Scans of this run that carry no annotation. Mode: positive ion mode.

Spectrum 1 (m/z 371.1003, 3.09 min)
mz_array = [128.9062,128.9183,128.9398,128.9605,128.9739,128.9827,128.9901,129.0057,129.0407,129.0819,143.0309,168.1589,192.8243,192.8423,262.7459,307.6746,341.2222,341.3334,341.3775,343.1773,348.9323,355.0689]
intensity_array = [5,11,11,7,5,9,9,6,6,7,13,6,6,5,9,9,5,33,7,13,6,100]

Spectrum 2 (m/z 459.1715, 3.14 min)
mz_array = [128.8999,128.9169,128.9248,128.9407,128.9830,128.9939,129.0198,129.0607,143.0307,192.8003,192.8747,194.0265,197.0918,262.7333,283.0740,298.1389,307.6789,326.1341,341.3376,343.1621,348.9226,441.1600]
intensity_array = [6,6,5,12,7,6,6,5,8,6,5,23,36,10,55,6,5,100,30,6,6,18]

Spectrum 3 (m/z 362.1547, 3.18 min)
mz_array = [128.9044,128.9171,128.9379,128.9476,128.9604,128.9759,128.9993,129.0242,129.0555,132.1015,143.0303,192.7879,192.8125,192.8342,231.0605,262.7422,307.6731,326.1353,341.3522,343.1771,344.1450,348.9260]
intensity_array = [8,14,11,8,9,14,9,10,10,11,19,8,10,10,100,14,13,11,50,14,46,8]

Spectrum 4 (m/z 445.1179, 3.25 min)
mz_array = [128.9346,128.9464,128.9913,128.9995,129.0466,129.0787,143.0348,191.7699,192.7933,192.8510,262.7277,262.7500,307.6819,323.1597,341.0129,341.3522,343.1536,348.9355,353.1709,359.0232,427.1709,429.0878]
intensity_array = [5,10,8,8,7,5,12,10,6,7,5,6,6,39,5,31,6,5,8,6,100,85]

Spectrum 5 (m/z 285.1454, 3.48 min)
mz_array = [67.0058,101.9485,106.1100,109.0639,128.8886,128.8963,128.9119,128.9305,128.9608,128.9720,128.9856,129.0355,129.0763,129.1319,143.0311,168.1615,177.0668,192.7776,192.8561,192.9418,236.1361,262.7522]
intensity_array = [3,3,3,3,4,4,3,8,7,4,7,5,3,3,8,3,100,7,6,3,3,7]

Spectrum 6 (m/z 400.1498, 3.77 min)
mz_array = [128.9504,128.9587,128.9972,129.0208,129.0421,129.0859,143.0384,168.1556,188.0703,191.7744,192.7699,192.7866,192.8327,192.8659,192.9454,205.0968,262.7415,307.6919,318.7077,341.3166,343.1729,383.8535]
intensity_array = [12,7,8,12,7,7,15,8,41,13,7,9,7,10,6,100,12,7,8,36,13,6]

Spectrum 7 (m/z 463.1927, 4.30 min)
mz_array = [128.9564,128.9684,128.9787,128.9894,129.0316,129.0530,129.0782,129.1280,143.0340,191.1032,192.7870,192.8052,192.8381,192.9174,262.7506,287.1604,301.0694,307.6781,341.2186,341.3174,341.3565,353.2026]
intensity_array = [4,4,3,4,5,3,3,3,6,32,4,4,5,4,3,100,14,3,4,6,12,3]

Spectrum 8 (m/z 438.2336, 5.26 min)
mz_array = [128.9226,128.9359,128.9621,128.9716,129.0028,129.0175,129.0596,129.0837,143.0427,177.8767,191.7805,192.8125,192.8304,262.7419,263.1506,318.8246,341.3230,341.3751,343.1734,348.9271,353.2280,394.2440]
intensity_array = [6,5,7,7,5,10,5,5,12,4,7,6,5,9,8,4,26,5,9,5,4,100]

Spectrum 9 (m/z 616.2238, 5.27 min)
mz_array = [191.7766,192.7953,192.8470,192.8905,235.1069,262.7332,263.1042,307.6930,341.2389,341.3120,341.3508,343.1619,371.1334,389.1444,399.1316,407.1555,417.1395,435.1496,444.1778,467.0810,572.1581,598.2124]
intensity_array = [8,5,4,4,6,7,6,4,5,4,19,6,14,25,6,22,30,100,6,14,14,32]

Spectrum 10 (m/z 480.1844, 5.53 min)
mz_array = [128.9528,129.0120,129.0361,129.0561,143.0373,170.9763,191.7719,192.7691,192.8135,192.9176,203.0697,221.0803,262.7430,304.1184,304.1537,307.6927,333.0972,341.3558,343.1726,361.0934,379.1016,467.0924]
intensity_array = [2,1,1,1,1,1,1,1,2,1,100,7,2,2,87,1,2,5,2,2,29,3]

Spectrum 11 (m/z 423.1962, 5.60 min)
mz_array = [128.8972,128.9113,128.9190,128.9436,128.9519,128.9844,128.9975,129.0520,143.0400,191.7770,192.8045,192.8861,235.0818,247.1802,262.7542,307.6914,318.1550,341.3238,341.3770,343.1831,359.1987,405.1861]
intensity_array = [6,8,6,9,6,6,6,6,12,7,9,6,13,23,9,6,96,24,7,10,18,100]

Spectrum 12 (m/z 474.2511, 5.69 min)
mz_array = [128.8930,128.9171,128.9422,128.9668,128.9767,129.0253,129.0683,129.1095,143.0346,191.7703,192.8057,192.8340,192.8904,262.7434,263.1249,341.2730,341.3450,341.3812,343.1712,369.2090,456.2391,467.0957]
intensity_array = [8,15,13,9,12,12,10,8,20,15,9,9,10,15,15,11,46,16,17,11,100,35]

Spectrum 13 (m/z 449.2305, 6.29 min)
mz_array = [128.9474,128.9890,129.0621,129.1043,143.0285,192.7793,192.8121,192.8695,192.8906,227.1272,262.7423,273.1083,302.1432,307.6667,320.1878,341.3146,341.3579,341.4029,343.1771,344.1520,348.1452,353.1902]
intensity_array = [6,5,5,5,9,7,8,5,6,100,8,13,7,5,21,5,23,5,7,12,9,5]

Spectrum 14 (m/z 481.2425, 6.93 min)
mz_array = [128.8988,128.9111,128.9199,128.9427,128.9530,128.9863,128.9970,129.0070,143.0264,192.8018,192.8823,262.7391,303.1964,305.2111,341.2947,341.3660,341.4184,343.1692,348.9174,383.8456,467.0909,474.9179]
intensity_array = [9,13,9,14,11,12,9,10,14,9,8,12,9,100,11,8,33,16,10,8,26,14]

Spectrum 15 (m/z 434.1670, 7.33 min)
mz_array = [128.9023,128.9223,128.9409,128.9649,128.9754,129.0091,129.0523,129.0741,143.0215,143.0335,168.1572,181.0868,191.7708,192.7930,192.8164,192.9509,223.0957,241.1066,262.7463,341.3962,343.1805,348.9038]
intensity_array = [13,7,10,11,10,8,8,7,8,12,8,9,8,8,10,6,100,42,11,46,16,9]

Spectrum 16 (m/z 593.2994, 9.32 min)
mz_array = [192.7816,192.8325,192.8488,192.9117,192.9247,262.7372,299.1623,307.6743,318.7980,341.3035,341.3735,341.4146,343.1634,353.2020,392.1992,436.1892,467.0854,467.2054,474.9150,504.2523,548.2408,572.1244]
intensity_array = [4,6,3,4,3,6,2,5,3,4,5,17,5,3,100,30,12,2,6,5,64,10]

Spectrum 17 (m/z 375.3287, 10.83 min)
mz_array = [94.9674,128.9189,128.9429,128.9618,128.9914,129.0069,129.0268,129.0581,143.0399,191.7759,192.7720,192.8065,192.8167,192.8349,192.8906,211.2050,262.7488,307.6928,313.2367,341.3166,343.1810,348.9070]
intensity_array = [5,10,7,13,9,6,7,6,13,11,6,7,8,5,5,18,8,11,100,6,13,5]

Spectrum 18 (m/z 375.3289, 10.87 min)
mz_array = [94.9691,128.8753,128.9113,128.9230,128.9330,128.9414,128.9666,128.9748,129.0089,129.0226,143.0402,191.7770,192.8084,192.8326,211.2050,262.7362,307.6939,313.2365,318.3055,341.4195,343.1655,348.8889]
intensity_array = [7,7,9,9,8,7,9,10,8,8,17,14,8,10,26,9,9,100,7,43,13,6]

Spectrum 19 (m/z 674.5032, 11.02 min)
mz_array = [192.7855,243.2319,262.7437,265.1649,287.2571,311.0621,318.2741,318.3897,324.3459,341.3459,343.1724,348.8900,353.2220,421.7377,467.0960,474.8763,503.3051,572.1194,624.1349,642.7088,657.4768,672.6193]
intensity_array = [5,5,6,3,7,3,3,3,2,3,7,3,3,2,12,3,6,12,5,2,100,13]

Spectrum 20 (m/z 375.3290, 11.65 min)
mz_array = [94.9653,128.9789,129.0198,129.0534,129.0678,129.1300,143.0365,156.9825,191.7707,192.7828,192.8284,192.8520,192.9062,192.9865,211.2046,262.7314,307.6844,313.2364,318.6835,318.7792,343.1597,353.2097]
intensity_array = [8,16,12,14,12,9,14,9,15,15,9,11,11,9,23,12,10,100,8,8,14,9]

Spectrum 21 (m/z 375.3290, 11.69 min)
mz_array = [128.9360,128.9699,128.9787,129.0114,129.0342,129.0456,129.1247,143.0372,191.7735,192.7706,192.8155,192.8447,192.8974,192.9207,211.2049,262.7250,307.6891,313.2367,341.3506,341.4022,343.1535,348.9241]
intensity_array = [8,17,10,10,12,8,11,15,11,13,13,9,14,8,16,15,8,100,9,9,15,8]

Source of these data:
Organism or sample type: Homo sapiens
MS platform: LTQ Orbitrap
Method: positive ionization, DDA, LTQ Orbitrap
Treatment: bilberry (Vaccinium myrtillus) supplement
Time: 30 min
Material: urine
Title: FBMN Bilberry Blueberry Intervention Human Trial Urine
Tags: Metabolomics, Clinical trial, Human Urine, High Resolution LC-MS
